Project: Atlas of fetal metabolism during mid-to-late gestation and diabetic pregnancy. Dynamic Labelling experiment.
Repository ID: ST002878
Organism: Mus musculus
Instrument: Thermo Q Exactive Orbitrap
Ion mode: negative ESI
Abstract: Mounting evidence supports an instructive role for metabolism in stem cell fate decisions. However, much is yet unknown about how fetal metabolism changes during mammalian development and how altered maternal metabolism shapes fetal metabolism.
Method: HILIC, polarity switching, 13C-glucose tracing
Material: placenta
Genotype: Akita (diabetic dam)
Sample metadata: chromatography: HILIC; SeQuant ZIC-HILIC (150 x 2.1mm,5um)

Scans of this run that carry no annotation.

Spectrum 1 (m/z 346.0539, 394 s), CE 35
# Peak m/z;INTENSITY
78.9575;10000
96.9680;3352
134.0455;1417
138.9784;228
150.9785;474
211.0000;269
346.0540;384

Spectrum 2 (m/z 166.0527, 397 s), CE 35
# Peak m/z;INTENSITY
79.9557;3672
80.9636;293
166.0527;10000

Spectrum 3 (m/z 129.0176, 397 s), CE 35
# Peak m/z;INTENSITY
59.0125;2109
70.0284;2668
71.0122;9961
72.0075;2235
75.8930;1532
87.0071;3843
87.0435;5420
101.1230;1667
113.0341;6455
114.0181;10000
127.1089;1544

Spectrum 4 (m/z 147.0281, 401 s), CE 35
# Peak m/z;INTENSITY
71.0124;10000
98.0402;7598
121.0275;9277
128.9054;6543

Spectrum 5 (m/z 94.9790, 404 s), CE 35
# Peak m/z;INTENSITY
76.9685;10000
94.9790;4463

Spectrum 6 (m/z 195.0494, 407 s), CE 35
# Peak m/z;INTENSITY
59.0123;814
71.0122;710
72.9917;597
75.0072;10000
85.0278;855
87.0071;1318
89.0228;873
99.0071;1816
101.0229;211
111.0070;228
129.0177;4221
159.0282;1787
177.0389;341
195.0495;6143

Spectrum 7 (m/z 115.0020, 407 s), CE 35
# Peak m/z;INTENSITY
59.0124;503
71.0121;307
71.0487;239
72.9915;264
87.0072;10000
115.0021;203

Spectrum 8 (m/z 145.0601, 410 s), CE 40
# Peak m/z;INTENSITY
57.0331;2102
59.0124;8994
71.0123;6235
72.9915;4011
74.0232;1364
75.0072;10000
83.0120;1926
85.0279;3450
87.0072;4016
89.0229;3042
101.0227;1881
103.0580;1263
111.0071;1641
117.0175;962
127.0497;1160
129.0179;3464
129.0547;2500
130.0383;1357

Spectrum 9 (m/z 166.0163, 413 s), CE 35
# Peak m/z;INTENSITY
68.9942;2113
72.0075;649
79.9558;9165
80.9556;1570
80.9636;5894
81.0204;617
81.9632;922
82.0284;557
99.0073;479
100.0388;1575
102.0543;1332
121.0004;450
127.0496;4790
128.0337;2922
136.0059;589
137.0096;1722
149.0316;450
150.0155;10000

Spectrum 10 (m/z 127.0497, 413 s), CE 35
# Peak m/z;INTENSITY
57.0331;2803
58.9924;7515
59.0124;324
67.0174;10000
68.9941;6406
71.0124;1843
72.9915;946
73.0279;763
83.0124;2617
85.0280;2041
85.0641;544
87.0072;555
97.1272;342
99.0068;415
106.0083;314
111.0071;1727

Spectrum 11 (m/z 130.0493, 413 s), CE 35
# Peak m/z;INTENSITY
67.0287;4062
71.0316;2830
88.0389;6387
91.0285;10000
112.0624;1683
114.0375;6450
115.0214;7793

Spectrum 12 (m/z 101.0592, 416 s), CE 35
# Peak m/z;INTENSITY
58.6789;9590
60.7531;7622
77.9072;9707
80.5890;10000

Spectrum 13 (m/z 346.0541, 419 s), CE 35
# Peak m/z;INTENSITY
78.9575;10000
96.9680;3486
134.0455;1432
138.9784;224
150.9784;495
211.0000;269
346.0549;414

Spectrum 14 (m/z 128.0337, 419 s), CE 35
# Peak m/z;INTENSITY
82.0283;303
120.1391;65
126.0829;60
128.0337;10000

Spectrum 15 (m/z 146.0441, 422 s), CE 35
# Peak m/z;INTENSITY
102.0545;10000
128.0337;4829
146.0442;3916

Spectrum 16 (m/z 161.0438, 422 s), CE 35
# Peak m/z;INTENSITY
56.8962;1506
68.0612;1821
78.9577;7671
80.9731;9111
85.9549;1555
96.9643;10000
103.0021;2627
121.0509;5142

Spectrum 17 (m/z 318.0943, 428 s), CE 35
# Peak m/z;INTENSITY
60.9916;2732
78.9574;4983
96.9680;1227
122.9840;320
124.9993;4238
152.9941;2820
167.0095;366
171.0048;10000
181.0258;472
182.0573;1364
197.0204;3142
226.0472;1189
256.0946;395

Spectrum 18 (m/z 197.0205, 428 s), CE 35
# Peak m/z;INTENSITY
78.9575;4285
96.9681;327
122.9837;3552
152.9942;10000
197.0205;1282

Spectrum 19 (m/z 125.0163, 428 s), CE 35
# Peak m/z;INTENSITY
57.9742;613
78.9575;342
98.0054;10000
125.0163;3169

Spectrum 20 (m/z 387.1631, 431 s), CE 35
# Peak m/z;INTENSITY
88.0388;10000
130.0606;2463
242.0791;420

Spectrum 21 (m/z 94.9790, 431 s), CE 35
# Peak m/z;INTENSITY
76.9685;10000
94.9791;4626

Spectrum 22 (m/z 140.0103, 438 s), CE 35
# Peak m/z;INTENSITY
55.0331;375
59.0916;430
73.0279;3157
78.9575;10000
113.9335;396

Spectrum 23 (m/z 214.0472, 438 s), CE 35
# Peak m/z;INTENSITY
78.9575;7153
140.0101;10000
152.9941;2357
171.0047;275
214.0471;3811

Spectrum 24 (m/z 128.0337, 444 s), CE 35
# Peak m/z;INTENSITY
82.0283;316
89.0934;60
128.0337;10000

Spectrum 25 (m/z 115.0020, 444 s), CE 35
# Peak m/z;INTENSITY
57.0326;205
71.0123;10000
71.0485;451
72.0155;641
87.0073;460
115.0021;1172

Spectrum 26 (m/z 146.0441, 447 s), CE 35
# Peak m/z;INTENSITY
102.0545;10000
128.0337;5298
146.0442;4365

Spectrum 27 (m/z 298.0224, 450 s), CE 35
# Peak m/z;INTENSITY
78.9575;10000
96.9680;1075
122.9836;1032
126.0016;226
154.0107;840
166.0539;248
259.9742;344

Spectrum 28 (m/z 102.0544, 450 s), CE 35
# Peak m/z;INTENSITY
73.0277;216
84.0439;334
102.0545;10000

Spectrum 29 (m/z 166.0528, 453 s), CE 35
# Peak m/z;INTENSITY
79.9558;3635
80.9635;289
166.0528;10000

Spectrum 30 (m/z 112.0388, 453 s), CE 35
# Peak m/z;INTENSITY
59.0123;311
68.0490;10000
78.9575;601
84.0439;3496
112.0388;1390

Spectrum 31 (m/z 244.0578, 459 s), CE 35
# Peak m/z;INTENSITY
60.9917;2834
78.9575;10000
80.8908;282
95.9603;1649
96.9682;3450
122.9836;1671
142.9475;815
146.8350;220
152.0099;801
158.9425;739
207.8561;258

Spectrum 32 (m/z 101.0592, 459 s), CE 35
# Peak m/z;INTENSITY
55.0172;128
56.9944;991
60.9917;823
71.0122;384
101.0592;10000

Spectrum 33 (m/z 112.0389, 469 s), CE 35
# Peak m/z;INTENSITY
54.0195;1071
68.9942;8628
69.0522;1713
85.0279;10000

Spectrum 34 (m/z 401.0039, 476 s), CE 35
# Peak m/z;INTENSITY
78.9576;10000
92.9466;943
99.8773;945
291.3360;1169
324.3065;1016
351.1234;1055
384.2511;1220

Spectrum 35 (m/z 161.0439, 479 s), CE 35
# Peak m/z;INTENSITY
56.9944;10000
67.8898;1238
71.0121;1582
83.0126;1447
93.0945;1406
96.9645;8286
121.0505;1886
122.9661;9497
140.9767;5625

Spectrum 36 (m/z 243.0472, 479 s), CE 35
# Peak m/z;INTENSITY
60.9917;2622
76.9400;1589
78.9575;10000
88.0387;2854
121.0007;5376
138.0267;1932
202.1173;1895
226.9647;1825

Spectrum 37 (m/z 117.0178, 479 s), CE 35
# Peak m/z;INTENSITY
73.0280;10000
99.0072;735
117.0177;2374

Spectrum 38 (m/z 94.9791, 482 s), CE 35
# Peak m/z;INTENSITY
76.9685;10000
94.9790;4524

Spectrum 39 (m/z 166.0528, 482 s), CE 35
# Peak m/z;INTENSITY
79.9558;3767
80.9636;363
122.0229;107
166.0528;10000

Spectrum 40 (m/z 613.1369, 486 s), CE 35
# Peak m/z;INTENSITY
78.9575;10000
96.9681;5806
138.9785;842
150.9786;341
181.0605;305
192.9895;225
211.0000;791
279.0377;461
322.0432;6025

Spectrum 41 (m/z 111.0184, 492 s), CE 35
# Peak m/z;INTENSITY
78.9576;1146
83.0122;1858
111.0184;10000

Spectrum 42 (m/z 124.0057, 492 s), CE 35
# Peak m/z;INTENSITY
54.0083;185
78.9575;256
79.9558;4788
124.0059;10000

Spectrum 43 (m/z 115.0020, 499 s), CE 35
# Peak m/z;INTENSITY
68.0564;268
71.0123;10000
71.0487;756
78.9571;234
105.8972;260
115.0020;1427

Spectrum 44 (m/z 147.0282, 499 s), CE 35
# Peak m/z;INTENSITY
60.5151;8555
65.1191;6768
71.7916;8096
92.3639;9438
92.8682;10000
123.8567;8599
128.6243;9766
131.9955;9199

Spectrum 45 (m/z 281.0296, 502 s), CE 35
# Peak m/z;INTENSITY
78.9575;10000
140.0101;8457
148.0256;391
181.0694;418

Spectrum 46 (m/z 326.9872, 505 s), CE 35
# Peak m/z;INTENSITY
65.9311;265
78.9575;3313
94.0278;252
96.9681;10000
138.9783;988
229.0105;1935
276.1018;378
300.1030;410

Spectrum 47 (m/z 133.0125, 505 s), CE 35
# Peak m/z;INTENSITY
71.0123;4243
72.9916;879
89.0229;711
115.0021;10000
133.0126;3843

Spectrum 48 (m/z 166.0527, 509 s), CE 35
# Peak m/z;INTENSITY
79.9557;3618
80.9636;250
166.0527;10000

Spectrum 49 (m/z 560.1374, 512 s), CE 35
# Peak m/z;INTENSITY
96.0073;2512
96.9584;2036
101.0228;531
113.0340;10000
127.0384;474
131.0444;470
163.0595;502
179.0449;2007
196.0710;9858
197.0546;1650
205.0695;1281
214.0820;7725
225.0063;6460
285.0271;1073
345.0472;3018
348.1270;1354
445.1097;775
462.1690;523

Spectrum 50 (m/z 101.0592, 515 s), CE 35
# Peak m/z;INTENSITY
56.9944;897
60.9916;546
71.0122;279
73.0282;221
74.0424;119
101.0592;10000

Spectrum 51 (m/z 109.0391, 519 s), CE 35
# Peak m/z;INTENSITY
78.9574;9434
83.0123;10000
83.0487;7822
92.0884;6479

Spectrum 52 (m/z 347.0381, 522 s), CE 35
# Peak m/z;INTENSITY
52.9427;764
56.9531;624
71.8759;627
78.9575;10000
96.9680;4097
135.0294;3025
171.1379;758
244.8587;757

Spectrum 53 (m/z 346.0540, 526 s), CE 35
# Peak m/z;INTENSITY
50.9153;480
78.9575;10000
96.9681;3591
128.0335;601
134.0458;1290
220.0120;635
346.0536;1109

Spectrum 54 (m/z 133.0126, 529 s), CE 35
# Peak m/z;INTENSITY
71.0123;4395
72.9916;984
89.0228;798
115.0021;10000
115.9190;256
133.0127;4138

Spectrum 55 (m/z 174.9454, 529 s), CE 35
# Peak m/z;INTENSITY
71.0124;575
78.9575;10000
87.0071;2472
99.0071;483
117.0178;345
158.9239;2432

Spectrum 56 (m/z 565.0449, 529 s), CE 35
# Peak m/z;INTENSITY
78.9575;10000
96.9681;6353
111.0184;1213
138.9785;610
150.9786;679
158.9239;2041
176.9343;514
192.9892;474
210.9999;1732
241.0107;2788
272.9558;1881
280.0213;1008
305.0169;461
320.9762;726
323.0271;6279
384.9827;961

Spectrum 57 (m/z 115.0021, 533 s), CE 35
# Peak m/z;INTENSITY
64.8881;472
71.0123;10000
71.0487;1652
87.0074;599
115.0022;681

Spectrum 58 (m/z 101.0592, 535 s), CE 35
# Peak m/z;INTENSITY
54.9794;7627
57.0334;10000
78.4627;8193
79.7875;8389
91.8121;8623

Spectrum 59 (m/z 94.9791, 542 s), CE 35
# Peak m/z;INTENSITY
76.9685;10000
94.9791;4932

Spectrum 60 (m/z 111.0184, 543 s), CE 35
# Peak m/z;INTENSITY
67.8910;351
73.0612;311
76.0438;334
78.9574;483
83.0123;997
111.0184;10000
